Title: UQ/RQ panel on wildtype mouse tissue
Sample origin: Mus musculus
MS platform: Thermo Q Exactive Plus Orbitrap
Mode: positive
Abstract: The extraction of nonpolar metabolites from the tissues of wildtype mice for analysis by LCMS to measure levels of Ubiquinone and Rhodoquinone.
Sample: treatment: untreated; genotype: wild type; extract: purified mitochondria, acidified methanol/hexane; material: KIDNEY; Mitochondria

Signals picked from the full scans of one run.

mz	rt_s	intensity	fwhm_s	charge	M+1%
722.509	674	5.2e4	15	-	-
950.524	674	4.6e4	2	-	-
842.485	675	4.3e4	3	-	-
874.706	675	6.7e4	2	-	-
875.500	675	4.0e4	3	-	-
895.529	675	5.5e4	2	-	-
798.533	675	7.3e4	7	-	-
942.486	675	5.7e4	3	-	-
747.571	676	1.0e5	11	-	-
856.572	676	6.5e4	6	-	-
874.477	676	6.0e4	2	-	-
868.498	676	4.4e4	1	-	-
858.492	676	1.2e5	1	-	-
773.524	676	7.8e4	28	-	-
852.558	676	6.3e4	6	-	-
863.572	676	5.4e4	2	-	-
873.712	676	5.1e4	8	-	-
862.554	676	4.5e4	3	-	-
706.539	676	4.4e4	3	-	-
771.594	676	4.2e4	4	-	-
886.571	676	6.3e4	1	-	-
881.601	676	4.9e4	1	-	-
803.540	676	4.5e4	1	-	-
863.580	676	5.0e4	1	-	-
855.578	676	4.3e4	2	-	-
931.595	676	4.1e4	2	-	-
926.532	677	4.6e4	2	-	-
792.985	677	4.2e4	10	-	-
793.839	677	4.4e4	2	-	-
852.572	677	6.0e4	1	-	-
747.589	677	9.7e4	2	-	-
895.528	677	5.7e4	2	-	-
926.547	678	5.4e4	1	-	-
868.506	678	4.8e4	2	-	-
908.535	678	7.8e4	3	-	-
792.195	678	4.7e4	3	-	-
950.528	678	4.5e4	3	-	-
918.526	678	4.2e4	5	-	-
858.511	679	1.2e5	5	-	-
890.608	679	6.6e4	1	-	-
